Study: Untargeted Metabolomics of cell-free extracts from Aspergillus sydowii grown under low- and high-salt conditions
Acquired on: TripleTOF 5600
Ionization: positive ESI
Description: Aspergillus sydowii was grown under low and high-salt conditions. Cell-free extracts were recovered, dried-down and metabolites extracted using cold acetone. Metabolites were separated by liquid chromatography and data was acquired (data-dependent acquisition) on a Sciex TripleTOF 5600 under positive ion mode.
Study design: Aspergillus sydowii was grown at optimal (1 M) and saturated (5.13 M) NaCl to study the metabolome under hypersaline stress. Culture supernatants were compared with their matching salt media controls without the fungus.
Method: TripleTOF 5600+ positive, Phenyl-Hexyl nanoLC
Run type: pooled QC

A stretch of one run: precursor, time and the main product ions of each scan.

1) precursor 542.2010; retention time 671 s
(506.1818; 100) (450.1189; 50) (524.1869; 16) (463.1180; 6) (241.9936; 4) (463.1391; 4) (468.1354; 4) (365.1105; 3) (316.0714; 3) (488.1678; 3) (464.0962; 2) (281.0665; 2) (366.1179; 2) (223.9891; 2) (252.0493; 2) (394.0691; 2)

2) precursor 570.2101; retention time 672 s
(506.1815; 100) (450.1211; 38) (326.0555; 19) (552.2228; 17) (463.1235; 10) (468.1255; 6) (269.9988; 6) (524.1920; 5) (327.0587; 5) (287.1465; 4) (488.1760; 4) (463.1628; 4) (282.9976; 3) (241.9944; 3) (524.2177; 3) (344.0622; 3) (286.1335; 3) (478.2039; 2) (280.0579; 2) (435.1751; 2)

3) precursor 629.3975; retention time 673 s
(629.4005; 100) (328.2123; 17) (184.1697; 11) (385.2715; 8) (529.3128; 6) (246.1341; 2) (403.0971; 2) (285.1820; 2) (166.1591; 1) (467.3459; 1) (489.2752; 1) (227.1394; 1) (302.1938; 1)

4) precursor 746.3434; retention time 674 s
(399.1886; 100) (245.1145; 51) (670.3057; 48) (502.1848; 29) (482.2129; 24) (652.2948; 23) (694.2944; 19) (648.3062; 17) (341.1553; 14) (342.0820; 13) (671.2898; 12) (670.3463; 12) (400.1834; 12) (446.1237; 11) (666.3229; 11) (726.3704; 11) (500.2374; 11) (451.1974; 10) (728.3243; 10) (551.7559; 10) (676.3306; 10) (495.2316; 9) (741.3134; 9) (727.3609; 9) (408.2029; 9) (633.2990; 8) (227.1402; 8) (399.2227; 8)

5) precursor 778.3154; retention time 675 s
(506.1828; 100) (326.0645; 65) (552.1913; 19) (450.1215; 18) (463.1301; 9) (463.1794; 7) (778.3211; 7) (288.1509; 5) (516.1900; 5) (511.1783; 5) (552.2334; 5) (327.0630; 4) (325.0325; 4) (344.0695; 4) (706.3461; 4) (524.1841; 4) (478.1862; 3) (280.0565; 3) (614.1442; 3) (282.0762; 3) (171.0762; 2) (227.1377; 2) (269.9986; 2) (548.7773; 2) (408.0988; 2)

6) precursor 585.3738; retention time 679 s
(585.3766; 100) (491.2187; 16) (227.1387; 14) (359.1812; 13) (473.2045; 5) (359.6819; 5) (265.0868; 4) (202.1070; 4) (485.3564; 3) (284.1873; 3) (492.2197; 3) (467.3429; 2) (402.2132; 2) (385.2725; 2) (246.1170; 2) (228.1420; 1) (302.1974; 1) (286.1407; 1) (102.0915; 1) (474.2058; 1) (509.2323; 1) (184.1712; 1) (385.2559; 1) (474.2195; 1)

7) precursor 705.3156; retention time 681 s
(577.2627; 100) (260.1241; 98) (446.2007; 45) (418.2087; 44) (318.1449; 20) (188.1039; 17) (171.0760; 15) (290.1498; 14) (559.2515; 9) (407.2017; 8) (407.1840; 6) (375.1613; 5) (428.1801; 5) (577.3110; 5) (479.2153; 4) (299.1266; 4) (687.3371; 4) (507.1873; 4) (531.2525; 3) (401.1727; 3) (401.1877; 3) (431.1951; 3) (375.1861; 3) (488.1978; 3) (347.1608; 2) (86.0603; 2) (479.1069; 2)

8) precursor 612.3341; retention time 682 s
(442.2277; 100) (367.1966; 16) (339.2021; 14) (272.1603; 13) (329.1902; 3) (268.1291; 3) (169.1329; 2) (197.1296; 2)

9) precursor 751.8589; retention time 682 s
(658.2986; 100) (585.7861; 87) (666.8033; 32) (446.2090; 18) (671.3305; 18) (513.2667; 18) (670.8444; 17) (586.3020; 16) (751.8628; 16) (254.1133; 15) (576.7737; 15) (485.2611; 13) (648.8101; 12) (659.3206; 12) (586.2753; 12) (272.1206; 11) (491.7284; 10) (325.1557; 10) (156.0797; 9) (213.0949; 9) (171.0762; 8) (495.2265; 8) (513.2383; 8) (382.1720; 8) (506.1646; 7) (683.3673; 7) (665.3378; 7) (514.2653; 7)

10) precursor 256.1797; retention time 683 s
(202.1092; 100) (123.1201; 50) (245.1513; 34) (143.0892; 33) (190.1251; 32) (193.1377; 23) (227.1352; 22) (143.0994; 18) (116.0742; 14) (57.0769; 13) (228.1740; 13) (173.0951; 12) (173.1230; 12) (223.8257; 12) (239.1497; 10) (238.1123; 10) (184.1443; 9) (183.1004; 9) (169.0970; 9) (81.0707; 8) (223.8134; 7) (184.1309; 6) (57.0708; 5) (234.1817; 3)

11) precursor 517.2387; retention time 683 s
(227.1413; 100) (517.2402; 74) (497.2385; 56) (497.2144; 31) (480.9868; 22) (477.2202; 22) (497.2617; 19) (499.2388; 13) (291.1149; 12) (499.2017; 11) (499.2643; 10) (434.9943; 9) (499.1646; 8) (477.2487; 8) (457.1829; 6) (392.1456; 6) (435.0070; 5) (209.1236; 4) (181.1384; 4) (479.2565; 3) (189.0451; 3) (86.1003; 3) (291.0988; 2) (291.0425; 2) (499.2251; 2)

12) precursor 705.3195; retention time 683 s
(260.1245; 100) (577.2609; 86) (446.2059; 69) (418.2090; 39) (318.1482; 18) (188.1029; 18) (705.3240; 17) (171.0754; 14) (375.1642; 12) (290.1491; 9) (299.1341; 9) (431.1850; 7) (559.2805; 5) (559.2421; 5) (143.0781; 4) (687.2980; 4) (407.2093; 3) (347.1637; 3) (228.0916; 3) (401.1708; 3) (231.1120; 3) (561.2557; 2) (242.1098; 2) (120.0772; 2)
